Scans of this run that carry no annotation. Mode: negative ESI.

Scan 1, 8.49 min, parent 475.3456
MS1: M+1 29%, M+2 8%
- 256.2343,4
- 385.3435,4
- 457.3477,6
- 473.3885,7
- 475.3451,100

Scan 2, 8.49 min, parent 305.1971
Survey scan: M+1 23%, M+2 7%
- 219.0869,100
- 220.0888,11
- 232.2162,14
- 289.1639,45
- 290.1635,14
- 305.1947,51

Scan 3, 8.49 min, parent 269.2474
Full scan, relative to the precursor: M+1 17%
- 269.2509,100

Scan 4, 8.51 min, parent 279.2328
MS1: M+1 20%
- 279.2330,100

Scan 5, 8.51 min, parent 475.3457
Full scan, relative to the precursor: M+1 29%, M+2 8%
- 387.2776,4
- 413.3423,3
- 457.3504,3
- 473.3848,7
- 475.3459,100

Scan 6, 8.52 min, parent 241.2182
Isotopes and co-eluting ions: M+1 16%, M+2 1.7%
- 241.2178,100

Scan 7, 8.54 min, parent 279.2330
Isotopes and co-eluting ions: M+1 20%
- 261.2219,5
- 279.2331,100

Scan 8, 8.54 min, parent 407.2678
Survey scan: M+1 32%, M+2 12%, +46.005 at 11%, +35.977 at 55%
- 389.2552,100
- 390.2556,32
- 407.2649,20

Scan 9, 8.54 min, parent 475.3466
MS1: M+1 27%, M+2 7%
- 473.3802,9
- 475.3452,100

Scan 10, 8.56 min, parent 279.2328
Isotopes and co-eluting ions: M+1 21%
- 279.2333,100

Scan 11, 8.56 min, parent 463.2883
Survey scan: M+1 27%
- 143.0728,6
- 387.2677,6
- 463.2892,100

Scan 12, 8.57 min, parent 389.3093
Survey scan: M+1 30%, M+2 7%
- 329.2854,100

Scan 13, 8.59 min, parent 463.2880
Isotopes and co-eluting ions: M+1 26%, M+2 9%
- 126.9033,13
- 463.2895,100

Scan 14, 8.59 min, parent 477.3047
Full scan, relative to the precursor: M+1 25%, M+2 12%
- 459.3563,47
- 475.3430,100

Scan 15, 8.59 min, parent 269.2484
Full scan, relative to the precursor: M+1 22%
- 269.2477,100

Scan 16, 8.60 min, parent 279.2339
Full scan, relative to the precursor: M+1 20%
- 164.0428,9
- 279.2330,100

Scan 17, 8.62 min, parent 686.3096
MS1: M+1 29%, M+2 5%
- 381.3298,58
- 641.5727,100

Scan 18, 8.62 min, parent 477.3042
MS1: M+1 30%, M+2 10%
- 347.2903,32
- 475.3853,27
- 477.3050,100

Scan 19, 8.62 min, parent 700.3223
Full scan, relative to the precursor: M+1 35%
- 284.9959,17
- 312.2903,100
- 313.2964,32
- 476.2809,15
- 496.2791,15
- 516.2833,25
- 641.5715,78
- 642.5812,25

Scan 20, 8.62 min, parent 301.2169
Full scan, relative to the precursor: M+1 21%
- 241.2173,7
- 301.2173,100

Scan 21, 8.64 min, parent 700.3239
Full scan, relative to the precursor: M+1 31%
- 312.2823,38
- 312.2925,100
- 313.2891,18
- 476.2757,31
- 496.2823,22
- 641.5719,97
- 642.5796,24

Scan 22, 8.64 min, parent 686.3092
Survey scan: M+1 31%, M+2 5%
- 198.9775,61
- 641.5720,100

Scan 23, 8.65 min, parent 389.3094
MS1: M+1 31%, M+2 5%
- 329.2900,100

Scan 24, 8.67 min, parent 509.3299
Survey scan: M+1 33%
- 416.8111,4
- 509.3281,100

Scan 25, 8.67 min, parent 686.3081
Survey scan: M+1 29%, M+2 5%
- 126.9037,82
- 312.2893,100

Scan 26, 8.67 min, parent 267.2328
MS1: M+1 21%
- 267.2330,100

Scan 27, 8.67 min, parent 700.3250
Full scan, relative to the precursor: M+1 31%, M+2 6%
- 126.9068,17
- 243.8979,17
- 305.0020,13
- 312.2881,100
- 313.2948,27
- 476.2749,19
- 496.2785,20
- 516.2894,29
- 641.5696,61
- 642.5715,28

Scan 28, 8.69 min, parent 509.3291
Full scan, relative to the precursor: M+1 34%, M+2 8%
- 126.9025,6
- 226.0108,7
- 386.6825,8
- 509.3280,100

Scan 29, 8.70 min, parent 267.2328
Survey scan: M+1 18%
- 267.2324,100

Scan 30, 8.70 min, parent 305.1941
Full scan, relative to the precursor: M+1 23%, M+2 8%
- 145.0691,13
- 219.0867,100
- 289.1644,35
- 290.1642,13
- 305.1975,37

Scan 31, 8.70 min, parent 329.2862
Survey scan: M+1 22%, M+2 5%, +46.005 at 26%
- 311.2783,6
- 313.2558,9
- 314.2530,3
- 329.2880,100

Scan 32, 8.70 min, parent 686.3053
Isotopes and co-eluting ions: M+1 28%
- 216.9905,56
- 641.5682,100

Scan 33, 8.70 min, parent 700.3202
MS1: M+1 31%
- 126.9041,19
- 312.2899,87
- 313.2966,16
- 456.2710,22
- 476.2812,15
- 496.2772,21
- 516.2826,22
- 641.5743,100
- 642.5794,26

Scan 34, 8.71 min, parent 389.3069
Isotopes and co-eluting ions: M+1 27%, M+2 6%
- 389.2535,100

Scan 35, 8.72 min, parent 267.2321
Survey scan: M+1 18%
- 206.1654,39
- 267.2304,100

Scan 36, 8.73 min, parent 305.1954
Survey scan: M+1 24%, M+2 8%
- 219.0874,100
- 289.1656,66
- 291.1648,8
- 305.1973,42

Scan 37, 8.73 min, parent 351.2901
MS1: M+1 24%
- 289.1688,16
- 305.1946,25
- 306.1999,18
- 334.3129,43
- 351.2879,100

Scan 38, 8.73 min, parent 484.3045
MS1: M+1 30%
- 312.2899,100

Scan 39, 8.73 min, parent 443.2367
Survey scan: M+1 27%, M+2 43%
- 112.9851,83
- 365.1547,100

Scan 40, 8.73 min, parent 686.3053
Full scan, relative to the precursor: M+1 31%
- 112.9863,48
- 126.9037,69
- 135.0671,48
- 641.5712,100

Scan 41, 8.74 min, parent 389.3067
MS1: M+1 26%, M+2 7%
- 330.2834,100

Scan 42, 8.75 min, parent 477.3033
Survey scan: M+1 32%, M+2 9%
- 440.3091,2
- 475.2420,3
- 475.3491,2
- 477.3037,100

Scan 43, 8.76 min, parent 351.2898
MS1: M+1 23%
- 226.1801,8
- 253.2144,9
- 255.2313,8
- 305.1959,7
- 306.1938,8
- 334.3120,17
- 351.2882,100

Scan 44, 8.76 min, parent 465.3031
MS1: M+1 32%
- 126.9051,4
- 374.1891,4
- 389.2534,33
- 405.2812,8
- 407.2654,70
- 465.3036,100

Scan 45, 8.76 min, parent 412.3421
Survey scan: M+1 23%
- 397.2174,100

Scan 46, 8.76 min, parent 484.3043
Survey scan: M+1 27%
- 115.0151,26
- 312.2892,100
- 313.2913,51
- 314.2965,26

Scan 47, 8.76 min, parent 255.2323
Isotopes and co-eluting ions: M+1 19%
- 255.2332,100

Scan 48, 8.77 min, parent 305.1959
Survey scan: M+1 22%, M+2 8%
- 216.2542,7
- 219.0870,100
- 220.0912,10
- 221.0851,9
- 289.1658,55
- 290.1683,15
- 305.1962,64

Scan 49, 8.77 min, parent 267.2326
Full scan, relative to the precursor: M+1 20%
- 267.2311,100

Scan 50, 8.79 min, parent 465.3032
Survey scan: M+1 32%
- 389.2523,18
- 405.2899,2
- 407.2640,50
- 465.3043,100

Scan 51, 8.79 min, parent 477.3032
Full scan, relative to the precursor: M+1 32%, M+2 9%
- 475.3467,4
- 477.3032,100

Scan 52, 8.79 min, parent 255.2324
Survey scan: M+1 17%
- 203.4877,8
- 255.2317,100

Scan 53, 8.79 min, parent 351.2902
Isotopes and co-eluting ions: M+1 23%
- 305.1976,54
- 351.2908,100

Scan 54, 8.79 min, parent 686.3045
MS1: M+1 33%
- 126.9046,71
- 149.0917,73
- 179.0557,52
- 313.2949,48
- 641.5651,100

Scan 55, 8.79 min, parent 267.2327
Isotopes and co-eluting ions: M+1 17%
- 267.2323,100

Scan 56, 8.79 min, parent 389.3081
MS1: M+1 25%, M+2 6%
- 329.2903,100

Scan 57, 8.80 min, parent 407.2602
- 389.2524,100
- 390.2577,31
- 391.2387,14
- 407.2633,23

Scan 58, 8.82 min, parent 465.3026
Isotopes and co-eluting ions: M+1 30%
- 203.0744,4
- 389.2513,32
- 405.2849,6
- 407.2646,58
- 408.2675,5
- 465.3016,100

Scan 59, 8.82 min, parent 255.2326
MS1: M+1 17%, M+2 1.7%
- 255.2317,100

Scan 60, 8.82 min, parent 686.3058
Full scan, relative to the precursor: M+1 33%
- 476.2759,33
- 641.5748,100

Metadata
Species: Asparagopsis taxiformis
MS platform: Bruker timsTOF
Run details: material: gametophyte thalli; sampling year: 2021; time: Summer; chromatography: Reversed phase; Phenomenex Kinetex C18 (50 x 2.1mm,1.7um); month: 8
Title: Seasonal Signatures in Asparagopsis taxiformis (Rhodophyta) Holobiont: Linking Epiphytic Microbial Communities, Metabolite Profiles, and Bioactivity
